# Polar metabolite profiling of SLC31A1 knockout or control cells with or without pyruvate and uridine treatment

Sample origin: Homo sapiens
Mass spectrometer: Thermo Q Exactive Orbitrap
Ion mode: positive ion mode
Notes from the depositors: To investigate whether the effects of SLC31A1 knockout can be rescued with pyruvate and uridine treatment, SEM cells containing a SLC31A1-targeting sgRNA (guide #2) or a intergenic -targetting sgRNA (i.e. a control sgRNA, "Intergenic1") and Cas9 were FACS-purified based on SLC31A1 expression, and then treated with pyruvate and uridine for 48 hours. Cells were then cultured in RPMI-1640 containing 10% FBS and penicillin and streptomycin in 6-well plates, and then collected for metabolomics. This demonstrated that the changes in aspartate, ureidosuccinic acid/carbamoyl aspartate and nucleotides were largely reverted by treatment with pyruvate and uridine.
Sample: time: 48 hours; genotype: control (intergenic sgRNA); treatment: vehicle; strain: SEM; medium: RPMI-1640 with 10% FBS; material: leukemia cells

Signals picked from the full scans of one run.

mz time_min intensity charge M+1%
268.960 2.68 1.1e5 - -
343.294 2.68 6.6e4 - -
186.149 2.68 4.6e4 - -
146.980 2.71 3.4e5 - -
298.096 2.71 2.2e5 - -
241.154 2.71 5.5e4 - -
265.070 2.71 5.5e4 - -
247.088 2.71 3.9e4 - -
355.062 2.73 1.1e5 - -
475.073 2.73 9.1e4 - -
283.092 2.73 7.0e4 - -
75.055 2.73 5.9e4 - -
227.066 2.73 5.5e4 - -
233.915 2.73 5.3e4 - -
349.109 2.73 5.1e4 - -
235.913 2.73 4.9e4 - -
116.071 2.73 4.7e4 - -
168.102 2.73 4.5e4 - -
304.299 2.76 3.3e5 1 23
196.060 2.76 1.8e5 - -
250.118 2.76 1.6e5 - -
128.051 2.76 1.1e5 - -
234.077 2.76 9.2e4 - -
554.104 2.76 7.5e4 - -
118.050 2.76 6.7e4 - -
421.134 2.76 5.1e4 - -
341.042 2.76 4.9e4 - -
166.105 2.76 4.4e4 - -
167.106 2.76 4.1e4 - -
162.009 2.76 3.7e4 - -
134.081 2.78 2.8e5 - -
208.154 2.78 2.1e5 - -
166.086 2.78 6.0e4 - -
123.040 2.78 5.8e4 - -
216.159 2.78 4.9e4 - -
314.180 2.78 4.4e4 - -
166.090 2.78 4.2e4 - -
96.044 2.78 3.7e4 - -
157.170 2.81 8.0e4 - -
162.103 2.81 5.8e4 - -
220.072 2.81 5.3e4 - -
261.087 2.81 4.3e4 - -
225.087 2.81 4.2e4 - -
211.108 2.81 3.6e4 - -
273.060 2.83 1.5e5 - -
212.055 2.83 1.4e5 - -
339.081 2.83 1.2e5 - -
268.129 2.83 1.2e5 - -
278.074 2.83 1.1e5 - -
278.113 2.83 1.0e5 - -
103.955 2.83 5.4e4 - -
153.091 2.83 4.8e4 - -
200.055 2.86 3.3e5 - -
271.092 2.86 1.4e5 - -
202.180 2.86 1.2e5 - -
197.092 2.86 1.2e5 - -
188.128 2.86 1.2e5 - -
229.154 2.86 9.9e4 - -
524.097 2.86 8.2e4 - -
248.078 2.86 6.8e4 - -
243.097 2.86 6.5e4 - -
88.112 2.86 5.7e4 - -
216.050 2.86 4.7e4 - -
141.055 2.88 8.5e4 - -
90.055 2.88 6.9e4 - -
281.113 2.88 6.6e4 - -
340.112 2.91 1.6e5 - -
159.076 2.91 1.1e5 - -
296.123 2.91 6.3e4 - -
942.812 2.91 4.9e4 - -
170.092 2.93 1.1e5 - -
167.093 2.93 8.1e4 - -
142.086 2.93 5.5e4 - -
498.879 2.96 2.9e5 1 19
120.065 2.96 2.7e5 - -
170.117 2.96 2.3e5 - -
141.066 2.96 2.2e5 - -
243.112 2.96 1.5e5 - -
253.082 2.96 1.5e5 - -
184.084 2.96 1.4e5 - -
185.045 2.96 1.2e5 - -
198.076 2.96 1.0e5 - -
142.123 2.96 8.9e4 - -
215.139 2.96 7.9e4 - -
157.097 2.96 6.2e4 - -
547.059 2.96 5.3e4 - -
258.097 2.96 4.6e4 - -
721.588 2.96 4.0e4 - -
297.107 2.98 2.8e5 - -
156.065 2.98 2.6e5 - -
192.087 2.98 2.3e5 - -
239.102 2.98 2.2e5 - -
218.102 2.98 1.8e5 - -
167.076 2.98 8.1e4 - -
172.116 2.98 7.6e4 - -
445.107 2.98 4.7e4 - -
268.081 2.98 4.5e4 - -
187.180 2.98 3.8e4 - -
136.087 3.01 1.8e5 - -
267.097 3.01 1.2e5 - -
250.093 3.01 6.8e4 - -
241.082 3.01 6.1e4 - -
221.092 3.01 5.2e4 - -
360.179 3.01 4.0e4 - -
104.071 3.03 3.4e5 - -
246.170 3.03 1.8e5 - -
188.092 3.03 1.7e5 - -
303.070 3.03 1.7e5 - -
484.900 3.03 7.7e4 - -
365.007 3.03 6.1e4 - -
926.819 3.03 5.7e4 - -
294.108 3.03 5.7e4 - -
204.123 3.03 5.6e4 - -
472.914 3.03 5.4e4 - -
184.108 3.03 4.6e4 - -
457.302 3.03 4.6e4 - -
162.076 3.06 3.4e5 - -
279.058 3.06 2.2e5 - -
594.040 3.06 2.1e5 - -
128.071 3.06 7.7e4 - -
154.086 3.06 6.4e4 - -
311.087 3.06 6.2e4 - -
97.076 3.06 6.1e4 - -
90.091 3.06 5.4e4 - -
644.064 3.06 5.4e4 - -
96.044 3.06 4.3e4 - -
164.067 3.08 1.2e5 - -
295.091 3.08 7.5e4 - -
240.086 3.08 5.2e4 - -
905.889 3.11 3.1e5 1 41
910.845 3.11 2.9e5 1 43
479.944 3.11 2.7e5 1 21
126.055 3.11 2.3e5 - -
894.845 3.11 2.1e5 1 39
185.082 3.11 1.8e5 - -
548.010 3.11 1.8e5 - -
599.056 3.11 1.1e5 - -
329.097 3.11 1.1e5 - -
532.015 3.11 1.1e5 - -
327.117 3.11 1.1e5 - -
255.097 3.11 9.3e4 - -
199.108 3.11 8.6e4 - -
224.055 3.11 7.8e4 - -
147.076 3.11 7.5e4 - -
268.118 3.11 7.2e4 - -
475.011 3.11 6.1e4 - -
182.092 3.11 5.7e4 - -
681.476 3.11 5.6e4 - -
114.055 3.11 4.3e4 - -
80.049 3.11 4.1e4 - -
876.914 3.13 2.0e5 1 53
217.071 3.13 1.2e5 - -
211.071 3.13 1.1e5 - -
158.081 3.13 1.0e5 - -
140.071 3.13 8.8e4 - -
97.102 3.13 8.3e4 - -
84.044 3.13 7.6e4 - -
721.501 3.13 7.0e4 - -
298.110 3.13 6.2e4 - -
97.652 3.13 5.4e4 - -
147.055 3.13 4.6e4 - -
271.045 3.16 3.5e5 - -
311.073 3.16 3.0e5 - -
214.071 3.16 2.1e5 - -
144.065 3.16 1.3e5 - -
382.069 3.16 8.2e4 - -
900.854 3.16 7.4e4 - -
422.976 3.16 6.2e4 - -
718.533 3.16 5.7e4 - -
154.044 3.16 4.8e4 - -
141.139 3.16 4.6e4 - -
523.955 3.18 1.8e5 - -
185.159 3.18 1.3e5 - -
169.061 3.18 9.9e4 - -
239.175 3.18 8.0e4 - -
187.060 3.18 7.3e4 - -
185.075 3.18 6.5e4 - -
278.145 3.18 6.3e4 - -
380.035 3.18 4.8e4 - -
377.164 3.18 4.3e4 - -
208.108 3.20 1.3e5 - -
373.123 3.20 1.3e5 - -
667.008 3.20 1.1e5 - -
327.034 3.20 6.7e4 - -
252.108 3.20 6.5e4 - -
347.144 3.20 5.8e4 - -
200.092 3.20 5.4e4 - -
773.580 3.20 3.8e4 - -
101.071 3.23 3.6e5 - -
846.896 3.23 3.5e5 1 33
186.089 3.23 3.4e5 - -
153.066 3.23 1.4e5 - -
139.050 3.23 1.3e5 - -
213.098 3.23 1.1e5 - -
306.081 3.23 1.0e5 - -
483.907 3.23 9.0e4 - -
263.069 3.23 7.5e4 - -
138.079 3.23 7.3e4 - -
288.070 3.23 7.0e4 - -
385.048 3.23 6.7e4 - -
167.076 3.23 6.6e4 - -
158.117 3.23 5.5e4 - -
445.731 3.23 4.7e4 - -
120.068 3.25 2.6e5 - -
245.065 3.25 1.9e5 - -
302.050 3.25 1.8e5 - -
214.090 3.25 1.6e5 - -
119.060 3.25 1.3e5 - -
124.039 3.25 1.2e5 - -
193.078 3.25 1.1e5 - -
142.050 3.25 8.2e4 - -
685.014 3.25 7.3e4 - -
121.040 3.25 5.9e4 - -
315.088 3.25 5.9e4 - -
194.085 3.25 5.9e4 - -
491.959 3.25 4.4e4 - -
487.004 3.28 9.0e4 - -
182.066 3.28 7.6e4 - -
287.123 3.28 7.1e4 - -
232.118 3.28 4.1e4 - -
817.645 3.28 3.9e4 - -
152.071 3.30 3.3e5 - -
177.066 3.30 1.2e5 - -
412.935 3.30 9.7e4 - -
176.092 3.30 9.0e4 - -
446.228 3.30 5.5e4 - -
108.068 3.30 5.2e4 - -
388.253 3.30 4.8e4 - -
175.148 3.30 4.7e4 - -
128.143 3.30 4.0e4 - -
323.103 3.33 1.5e5 - -
211.088 3.33 1.2e5 - -
269.046 3.33 1.2e5 - -
150.055 3.33 8.8e4 - -
377.144 3.33 8.5e4 - -
158.190 3.33 6.0e4 - -
202.090 3.33 5.9e4 - -
344.226 3.33 5.6e4 - -
147.055 3.33 4.8e4 - -
664.454 3.33 4.2e4 - -
125.107 3.33 3.5e4 - -
131.034 3.35 1.7e5 - -
235.007 3.35 1.3e5 - -
165.066 3.35 1.2e5 - -
154.073 3.35 6.2e4 - -
107.060 3.35 5.1e4 - -
142.123 3.35 3.6e4 - -
247.088 3.35 3.5e4 - -
95.060 3.38 1.4e5 - -
134.060 3.38 8.0e4 - -
135.055 3.38 6.5e4 - -
244.081 3.38 4.1e4 - -
196.097 3.38 4.1e4 - -
171.076 3.40 1.9e5 - -
226.074 3.40 5.2e4 - -
241.070 3.40 4.4e4 - -
375.091 3.40 4.1e4 - -
186.149 3.40 3.2e4 - -
168.065 3.43 3.4e5 - -
446.002 3.43 1.3e5 - -
445.935 3.43 8.4e4 - -
308.097 3.43 5.0e4 - -
482.404 3.43 3.6e4 - -
187.180 3.43 3.2e4 - -
127.087 3.45 3.5e5 - -
445.944 3.45 2.1e5 - -
270.097 3.45 1.5e5 - -
270.061 3.45 1.1e5 - -
446.018 3.45 6.9e4 - -
196.080 3.45 6.2e4 - -
270.315 3.45 5.8e4 - -
146.117 3.45 5.1e4 - -
156.102 3.45 2.8e4 - -
229.064 3.47 5.0e4 - -
269.113 3.50 1.2e5 - -
241.150 3.50 3.8e4 - -
750.533 3.50 3.7e4 - -
326.105 3.52 3.8e4 - -
445.951 3.55 1.9e5 - -
870.939 3.57 4.6e4 - -
228.232 3.57 4.1e4 - -
141.139 3.57 3.6e4 - -
270.103 3.57 3.3e4 - -
234.133 3.60 1.5e5 - -
277.200 3.60 3.6e4 - -
246.097 3.60 3.0e4 - -
230.066 3.62 2.8e5 - -
133.076 3.62 1.4e5 - -
449.980 3.62 7.3e4 - -
178.050 3.62 4.8e4 - -
243.061 3.62 3.9e4 - -
174.149 3.62 3.1e4 - -
229.118 3.65 8.7e4 - -
237.196 3.65 3.8e4 - -
136.039 3.65 3.0e4 - -
226.119 3.65 2.9e4 - -
268.104 3.67 3.0e5 1 9
233.085 3.67 6.4e4 - -
203.062 3.67 4.2e4 - -
871.935 3.67 3.5e4 - -
413.993 3.70 2.8e5 - -
258.074 3.70 1.7e5 - -
449.968 3.70 1.6e5 - -
150.112 3.70 1.4e5 - -
257.088 3.70 9.9e4 - -
111.493 3.70 6.4e4 - -
199.027 3.70 5.7e4 - -
143.154 3.70 4.8e4 - -
371.314 3.70 3.8e4 - -
260.084 3.70 3.8e4 - -
136.112 3.70 3.4e4 - -
227.066 3.70 3.3e4 - -
181.090 3.72 2.4e5 - -
179.081 3.72 1.6e5 - -
215.066 3.72 9.9e4 - -
154.050 3.72 7.7e4 - -
90.547 3.72 3.5e4 - -
308.279 3.72 2.9e4 - -
326.252 3.74 3.6e4 - -
232.118 3.74 3.1e4 - -
283.092 3.77 3.5e4 - -
231.069 3.77 3.5e4 - -
168.089 3.77 3.4e4 - -
341.096 3.79 1.5e5 - -
491.982 3.79 1.4e5 - -
155.045 3.79 8.0e4 - -
445.722 3.79 5.6e4 - -
206.083 3.79 3.7e4 - -
258.061 3.79 3.5e4 - -
230.102 3.79 3.1e4 - -
154.044 3.79 3.1e4 - -
205.090 3.79 2.8e4 - -
215.102 3.82 2.1e5 - -
182.091 3.82 4.7e4 - -
172.116 3.82 4.0e4 - -
230.248 3.82 3.2e4 - -
285.053 3.82 3.2e4 - -
197.128 3.82 3.0e4 - -
80.049 3.82 2.9e4 - -
265.062 3.84 6.8e4 - -
256.968 3.84 5.8e4 - -
335.005 3.84 4.0e4 - -
251.047 3.84 3.1e4 - -
377.164 3.84 2.7e4 - -
394.351 3.84 2.6e4 - -
257.063 3.87 1.9e5 - -
257.065 3.87 1.8e5 - -
257.186 3.87 5.9e4 - -
136.062 3.89 3.8e5 - -
151.086 3.89 2.2e5 1 11
89.995 3.89 1.2e5 - -
144.175 3.89 4.4e4 - -
185.165 3.89 4.4e4 - -
172.097 3.89 4.3e4 - -
269.076 3.89 3.6e4 - -
501.002 3.89 2.7e4 - -
100.076 3.89 2.6e4 - -
446.018 3.92 7.4e4 - -
414.042 3.92 6.8e4 - -
445.108 3.92 6.2e4 - -
185.083 3.92 5.6e4 - -
482.403 3.92 3.2e4 - -
869.937 3.94 1.1e5 - -
256.966 3.94 5.2e4 - -
164.055 3.94 4.1e4 - -
158.117 3.94 4.0e4 - -
267.097 3.94 2.8e4 - -
294.226 3.97 4.0e4 - -
185.098 3.97 3.1e4 - -
237.196 3.97 2.9e4 - -
157.097 3.99 3.2e5 1 8
193.143 3.99 4.4e4 - -
257.055 3.99 3.8e4 - -
308.096 3.99 3.4e4 - -
160.097 3.99 3.3e4 - -
187.071 3.99 2.6e4 - -
146.045 4.02 4.2e4 - -
179.064 4.02 3.9e4 - -
137.059 4.04 5.9e4 - -
210.134 4.06 4.2e4 - -
338.341 4.06 3.3e4 - -
90.091 4.06 3.2e4 - -
156.102 4.06 2.8e4 - -
797.617 4.09 2.6e4 - -
254.108 4.11 2.8e4 - -
126.074 4.11 2.7e4 - -
217.107 4.11 2.7e4 - -
262.201 4.14 3.9e4 - -
148.087 4.14 3.4e4 - -
257.091 4.16 1.1e5 - -
422.976 4.16 2.8e4 - -
286.091 4.19 1.4e5 - -
306.081 4.19 5.1e4 - -
115.069 4.19 4.6e4 - -
403.004 4.19 4.3e4 - -
174.095 4.19 3.3e4 - -
207.124 4.19 3.3e4 - -
252.098 4.19 3.0e4 - -
210.043 4.21 5.5e4 - -
327.118 4.21 3.7e4 - -
